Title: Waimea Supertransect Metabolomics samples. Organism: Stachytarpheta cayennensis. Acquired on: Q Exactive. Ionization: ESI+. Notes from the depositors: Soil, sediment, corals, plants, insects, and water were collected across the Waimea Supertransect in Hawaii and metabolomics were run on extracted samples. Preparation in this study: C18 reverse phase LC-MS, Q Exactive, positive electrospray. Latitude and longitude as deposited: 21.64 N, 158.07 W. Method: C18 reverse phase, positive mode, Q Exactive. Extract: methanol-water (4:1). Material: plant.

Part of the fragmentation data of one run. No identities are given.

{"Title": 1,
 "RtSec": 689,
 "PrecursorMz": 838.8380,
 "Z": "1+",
 "ions": [[90.9773,29],[104.9454,1],[158.9642,48],[226.9517,100],[294.9395,4],[362.9266,23],[420.9853,1],[424.1844,1],[430.9148,15],[498.8996,2],[816.7523,1]]}

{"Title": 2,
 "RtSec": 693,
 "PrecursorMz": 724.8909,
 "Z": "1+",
 "ions": [[90.9772,100],[92.0615,5],[111.9339,5],[141.1780,4],[158.9643,16],[199.2387,5],[225.7584,5],[588.9163,16],[700.5125,5]]}

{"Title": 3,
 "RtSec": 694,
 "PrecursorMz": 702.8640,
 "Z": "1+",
 "ions": [[90.9772,41],[158.9642,49],[226.9516,100],[294.9382,4],[362.9264,16],[430.9131,4]]}

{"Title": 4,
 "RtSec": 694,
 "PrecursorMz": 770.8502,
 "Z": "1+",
 "ions": [[90.9772,34],[158.9643,46],[226.9516,100],[294.9398,3],[362.9263,17],[430.9143,7]]}

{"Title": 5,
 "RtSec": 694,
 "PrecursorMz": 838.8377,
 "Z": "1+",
 "ions": [[90.9772,33],[158.9642,49],[159.1128,1],[226.9516,100],[294.9379,5],[362.9265,25],[430.9137,18],[498.8985,1],[566.8835,1],[631.7679,1]]}

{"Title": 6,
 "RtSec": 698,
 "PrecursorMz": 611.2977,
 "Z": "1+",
 "ions": [[135.0033,10],[142.9387,100],[309.8187,4],[343.8147,4],[555.6006,4],[611.2983,75]]}

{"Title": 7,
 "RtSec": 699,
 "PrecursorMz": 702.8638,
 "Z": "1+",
 "ions": [[90.9772,41],[158.9642,51],[226.9516,100],[294.9389,4],[362.8831,1],[362.9263,16],[430.9135,4]]}

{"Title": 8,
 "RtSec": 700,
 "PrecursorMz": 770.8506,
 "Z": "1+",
 "ions": [[90.9772,38],[91.9530,1],[158.9642,51],[179.9967,1],[226.9517,100],[294.9393,4],[362.9260,20],[430.9164,8]]}

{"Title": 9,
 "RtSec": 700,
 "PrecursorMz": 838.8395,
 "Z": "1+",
 "ions": [[85.0952,1],[90.9772,27],[158.9642,49],[226.9516,100],[279.7805,2],[294.9397,5],[362.9265,25],[430.9140,20],[823.0589,1]]}

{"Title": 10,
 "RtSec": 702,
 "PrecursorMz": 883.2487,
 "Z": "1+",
 "ions": [[109.1035,2],[124.9058,3],[131.8961,2],[142.9389,43],[204.8226,3],[205.9277,3],[348.2487,3],[419.8719,3],[481.8345,3],[611.2995,100],[679.2886,5],[747.2726,10]]}

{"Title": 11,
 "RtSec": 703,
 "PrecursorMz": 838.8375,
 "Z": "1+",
 "ions": [[90.9772,34],[153.9850,1],[158.9642,44],[226.9517,100],[294.9388,3],[331.2920,1],[362.9268,21],[416.0485,1],[430.9144,14]]}

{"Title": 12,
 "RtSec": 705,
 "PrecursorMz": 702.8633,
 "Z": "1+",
 "ions": [[90.9772,40],[158.9642,52],[226.9516,100],[294.9390,4],[362.8833,1],[362.9266,16],[430.9136,4]]}

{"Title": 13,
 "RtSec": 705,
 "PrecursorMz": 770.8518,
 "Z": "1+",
 "ions": [[90.9772,36],[158.9642,47],[226.9517,100],[294.9406,3],[362.9263,18],[430.9136,8]]}

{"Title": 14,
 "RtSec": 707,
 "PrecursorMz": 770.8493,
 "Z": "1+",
 "ions": [[90.9772,36],[158.9642,42],[226.9516,100],[294.9397,5],[323.0218,1],[362.9267,19],[430.9138,9]]}

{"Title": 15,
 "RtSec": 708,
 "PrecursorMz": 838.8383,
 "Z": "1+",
 "ions": [[90.9772,31],[158.9642,42],[207.0188,1],[226.9515,100],[294.9381,5],[312.1314,1],[362.9265,23],[430.9148,16],[498.9031,2],[721.2357,1]]}

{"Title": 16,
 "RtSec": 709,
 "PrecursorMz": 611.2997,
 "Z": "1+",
 "ions": [[97.8754,5],[135.0030,13],[142.9386,100],[144.0204,6],[160.8590,6],[284.2657,6],[424.1075,6],[509.3748,6],[537.1552,7],[611.2994,81]]}

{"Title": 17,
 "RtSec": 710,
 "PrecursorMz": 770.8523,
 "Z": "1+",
 "ions": [[90.9772,36],[158.9642,48],[226.9515,100],[294.9392,3],[362.9266,20],[430.9148,9],[586.3774,1],[622.0207,1]]}

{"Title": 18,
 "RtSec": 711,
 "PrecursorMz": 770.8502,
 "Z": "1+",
 "ions": [[90.9772,41],[158.9642,49],[226.9516,100],[229.9864,1],[294.9389,3],[362.9265,22],[382.9626,1],[430.9127,9],[609.7236,1],[635.4480,1],[701.3922,1]]}

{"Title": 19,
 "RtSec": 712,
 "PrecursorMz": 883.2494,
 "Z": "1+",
 "ions": [[142.9386,56],[274.8642,1],[314.9805,2],[491.3537,2],[558.9550,2],[611.2990,100],[652.3192,2],[679.2870,4],[747.2717,11],[818.5377,2]]}

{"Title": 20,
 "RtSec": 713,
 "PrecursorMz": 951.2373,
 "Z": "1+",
 "ions": [[83.0569,2],[90.9770,3],[91.9465,4],[142.9386,42],[156.1129,2],[192.9257,2],[239.7898,2],[386.0728,2],[405.2937,3],[465.6770,2],[611.2991,100],[650.8045,2],[679.2885,5],[747.2729,24]]}

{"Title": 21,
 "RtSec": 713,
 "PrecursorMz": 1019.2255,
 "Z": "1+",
 "ions": [[134.0431,4],[142.9386,45],[327.0983,5],[611.3000,100],[611.3967,6],[679.2845,6],[747.2751,34],[751.2582,5]]}

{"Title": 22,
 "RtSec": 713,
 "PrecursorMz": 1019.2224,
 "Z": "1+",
 "ions": [[90.9772,4],[142.9387,47],[164.9209,5],[326.2946,3],[611.2991,100],[680.8834,4],[747.2725,31],[932.3112,4]]}

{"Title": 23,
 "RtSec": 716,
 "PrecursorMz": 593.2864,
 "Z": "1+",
 "ions": [[95.9748,4],[142.9387,100],[159.8439,6],[209.1523,6],[310.3116,11],[352.7400,6],[360.3259,6],[593.2873,76]]}

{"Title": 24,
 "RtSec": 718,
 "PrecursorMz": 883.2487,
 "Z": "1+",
 "ions": [[142.9387,49],[164.9210,2],[205.1262,2],[611.2991,100],[619.2516,1],[646.3292,1],[679.2869,4],[747.2759,10]]}

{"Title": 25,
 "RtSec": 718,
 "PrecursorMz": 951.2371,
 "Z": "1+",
 "ions": [[90.9776,3],[107.9287,3],[142.9388,66],[164.9201,3],[370.2777,3],[611.2989,100],[679.2881,5],[747.2724,26],[764.4999,3]]}

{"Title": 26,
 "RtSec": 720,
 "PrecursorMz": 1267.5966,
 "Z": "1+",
 "ions": [[87.1044,3],[134.1014,4],[142.8185,5],[142.9387,100],[164.9209,11],[359.2995,5],[369.7321,4],[611.3000,96]]}

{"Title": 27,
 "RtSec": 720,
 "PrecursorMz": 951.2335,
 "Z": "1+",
 "ions": [[90.9771,5],[142.9387,49],[345.2941,3],[611.2992,100],[679.2864,6],[747.2746,26],[788.8553,4]]}

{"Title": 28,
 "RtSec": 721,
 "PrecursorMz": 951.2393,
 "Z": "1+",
 "ions": [[80.9500,3],[142.9386,57],[144.0090,4],[264.2301,4],[365.9559,4],[418.8443,4],[498.1900,4],[611.2991,100],[747.2709,34],[864.2761,4]]}

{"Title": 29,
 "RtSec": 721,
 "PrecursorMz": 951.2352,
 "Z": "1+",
 "ions": [[111.0824,4],[142.9387,54],[182.0517,5],[365.1467,5],[392.9476,5],[493.1420,5],[611.2994,100],[747.2735,28]]}

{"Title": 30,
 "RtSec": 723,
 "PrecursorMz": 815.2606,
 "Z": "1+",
 "ions": [[90.9775,2],[91.9462,1],[142.9388,59],[164.9216,1],[277.3408,1],[289.1066,1],[491.3529,2],[568.4085,1],[611.2995,100],[652.3246,2],[679.2858,4],[747.2722,12]]}

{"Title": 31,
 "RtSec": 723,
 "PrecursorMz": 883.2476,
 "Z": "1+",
 "ions": [[90.9778,2],[102.0020,1],[109.0399,2],[142.9387,51],[207.0649,2],[266.2669,2],[386.3246,2],[599.4177,2],[611.2992,100],[652.3197,3],[679.2858,5],[747.2742,10]]}

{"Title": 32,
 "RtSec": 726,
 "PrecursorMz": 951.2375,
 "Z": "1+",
 "ions": [[90.9773,6],[142.9387,49],[265.8864,6],[357.2758,6],[480.4328,7],[611.2060,7],[611.2999,100],[679.2756,9],[747.2718,32]]}

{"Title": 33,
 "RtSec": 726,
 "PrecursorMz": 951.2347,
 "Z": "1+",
 "ions": [[77.1025,4],[83.9150,4],[98.9466,5],[106.8575,5],[127.9647,5],[130.9234,5],[142.9385,52],[261.7538,5],[611.2990,100],[747.2734,26]]}

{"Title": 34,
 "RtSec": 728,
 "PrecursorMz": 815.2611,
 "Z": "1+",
 "ions": [[90.9777,2],[142.9387,58],[158.9654,1],[164.9212,2],[469.9791,1],[491.3542,2],[611.2993,100],[652.3258,1],[679.2870,4],[747.2731,10],[747.7545,1]]}

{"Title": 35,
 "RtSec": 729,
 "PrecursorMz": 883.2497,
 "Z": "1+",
 "ions": [[142.9386,58],[258.0080,2],[595.2592,2],[611.2990,100],[679.2875,5],[687.6719,2],[736.8060,3],[747.2773,13]]}

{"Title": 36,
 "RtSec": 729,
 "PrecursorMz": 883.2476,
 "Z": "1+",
 "ions": [[142.9386,53],[272.7491,2],[277.1823,2],[535.4888,2],[611.2989,100],[652.3290,3],[676.4103,2],[679.2826,5],[747.2766,14]]}

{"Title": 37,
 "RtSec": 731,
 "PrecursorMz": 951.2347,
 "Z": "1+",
 "ions": [[86.8755,4],[133.1011,4],[142.9388,53],[219.8925,4],[297.8588,4],[611.2990,100],[677.5687,6],[747.2719,23],[780.1124,6],[792.3437,4]]}

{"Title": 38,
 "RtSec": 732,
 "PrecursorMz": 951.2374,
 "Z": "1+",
 "ions": [[107.0724,3],[142.9386,38],[303.9386,3],[400.6781,3],[611.2987,100],[679.2963,6],[711.3869,4],[747.2761,27]]}

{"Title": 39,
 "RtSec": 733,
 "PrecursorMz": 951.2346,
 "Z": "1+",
 "ions": [[142.9387,58],[333.1890,3],[611.2994,100],[679.2855,6],[747.2751,26],[946.1569,4]]}

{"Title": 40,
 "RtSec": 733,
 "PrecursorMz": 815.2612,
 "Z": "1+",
 "ions": [[90.9773,1],[142.9387,63],[164.9204,2],[476.6703,1],[491.3492,2],[611.2990,100],[652.3229,1],[679.2927,4],[747.2743,10],[775.8845,1]]}

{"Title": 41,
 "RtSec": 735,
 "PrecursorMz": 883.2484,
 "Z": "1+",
 "ions": [[90.9771,1],[142.9388,51],[164.9203,2],[399.7279,1],[486.6790,2],[611.2996,100],[679.2873,4],[747.2762,11]]}

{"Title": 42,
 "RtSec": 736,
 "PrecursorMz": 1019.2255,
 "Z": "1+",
 "ions": [[96.9962,5],[142.9383,40],[611.3004,100],[747.2750,28]]}

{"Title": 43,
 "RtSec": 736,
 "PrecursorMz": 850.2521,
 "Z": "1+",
 "ions": [[91.0580,39],[149.0451,15],[167.0557,16],[223.0639,17],[225.0431,21],[239.0959,6],[268.9785,8],[281.0516,12],[283.0314,5],[285.0100,58],[297.0834,6],[299.0620,58],[341.0177,7],[355.0703,100],[359.0288,49],[371.1014,18],[373.0809,7],[429.0895,19]]}

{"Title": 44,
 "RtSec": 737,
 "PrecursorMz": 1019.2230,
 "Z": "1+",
 "ions": [[142.9389,33],[158.0641,4],[269.0747,4],[318.1206,4],[400.9735,4],[611.2995,100],[656.7573,4],[747.2739,29],[865.5314,4]]}

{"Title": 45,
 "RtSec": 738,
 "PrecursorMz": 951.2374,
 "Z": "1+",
 "ions": [[142.9388,48],[611.2999,100],[679.2860,5],[747.2741,21],[948.5221,2]]}

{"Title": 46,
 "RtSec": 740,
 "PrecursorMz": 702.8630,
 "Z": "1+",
 "ions": [[90.9772,42],[131.1410,1],[158.9642,52],[226.9517,100],[273.7951,1],[294.9392,4],[352.8330,2],[362.9268,20],[410.0290,1],[430.9164,4],[467.0749,1],[519.9364,2]]}

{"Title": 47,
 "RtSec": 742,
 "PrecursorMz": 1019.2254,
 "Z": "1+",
 "ions": [[142.9388,43],[331.6819,4],[611.2996,100],[747.2787,34],[794.0361,5]]}

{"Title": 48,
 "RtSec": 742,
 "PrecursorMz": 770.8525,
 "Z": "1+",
 "ions": [[77.8782,1],[90.9773,39],[158.9643,46],[180.9354,1],[226.9517,100],[294.9390,4],[362.9261,17],[366.1516,2],[402.2885,2],[430.9125,7],[469.6793,2]]}

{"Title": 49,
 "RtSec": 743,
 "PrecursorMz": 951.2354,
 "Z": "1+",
 "ions": [[142.9386,51],[157.1013,3],[283.9973,3],[487.5322,3],[583.9658,3],[611.2994,100],[679.2844,5],[747.2734,27]]}

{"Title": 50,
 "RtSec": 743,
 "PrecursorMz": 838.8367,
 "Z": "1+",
 "ions": [[90.9772,34],[158.9642,46],[159.0764,2],[226.9516,100],[294.9416,5],[362.9263,23],[430.9131,19],[634.7211,2],[831.1567,2]]}

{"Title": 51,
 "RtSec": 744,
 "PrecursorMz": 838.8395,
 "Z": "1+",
 "ions": [[75.0629,1],[90.9772,33],[100.0689,1],[158.9642,41],[221.8126,2],[226.9516,100],[294.9391,3],[304.3604,1],[362.9260,21],[430.9141,18]]}

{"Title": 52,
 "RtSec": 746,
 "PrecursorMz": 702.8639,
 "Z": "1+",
 "ions": [[90.9772,39],[158.9643,48],[226.9517,100],[294.9388,5],[362.9265,17],[430.9143,4]]}

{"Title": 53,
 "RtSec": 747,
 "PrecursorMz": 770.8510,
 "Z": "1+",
 "ions": [[90.9772,38],[158.9643,51],[226.9518,100],[294.9385,5],[362.9267,19],[430.9146,10]]}

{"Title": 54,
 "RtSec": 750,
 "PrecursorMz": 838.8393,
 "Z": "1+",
 "ions": [[90.9773,29],[158.9642,47],[226.9517,100],[294.9408,4],[362.9266,22],[377.8059,1],[430.9142,13],[498.9037,2]]}

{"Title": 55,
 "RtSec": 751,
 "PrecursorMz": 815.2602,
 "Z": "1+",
 "ions": [[90.9771,4],[142.9388,46],[201.0950,3],[611.2992,100],[679.2809,5],[747.2697,10]]}

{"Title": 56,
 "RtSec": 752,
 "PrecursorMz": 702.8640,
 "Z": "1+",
 "ions": [[90.9772,40],[158.9642,50],[226.9517,100],[294.9386,4],[362.9265,17],[430.9135,5]]}

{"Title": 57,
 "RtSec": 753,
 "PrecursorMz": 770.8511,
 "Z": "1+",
 "ions": [[90.9772,38],[158.9642,45],[226.9516,100],[294.9377,3],[362.9265,20],[430.9129,8]]}

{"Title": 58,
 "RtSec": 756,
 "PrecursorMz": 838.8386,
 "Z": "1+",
 "ions": [[90.9772,35],[158.9643,47],[226.9516,100],[294.9393,5],[362.9264,22],[430.9145,15],[498.9049,1]]}

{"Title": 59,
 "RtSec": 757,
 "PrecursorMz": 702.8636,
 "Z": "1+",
 "ions": [[90.9772,41],[158.9642,53],[226.9517,100],[294.9391,5],[362.9266,18],[430.9134,4]]}

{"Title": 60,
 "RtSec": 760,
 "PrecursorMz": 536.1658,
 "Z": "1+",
 "ions": [[91.0579,10],[149.0449,25],[167.0555,24],[195.9707,6],[221.0845,5],[223.0637,5],[225.0430,6],[239.0950,7],[263.9579,6],[266.9987,2],[281.0510,24],[283.0304,7],[299.0617,100],[331.9458,3],[344.9765,18],[359.0283,9],[415.0367,14],[503.1075,4]]}
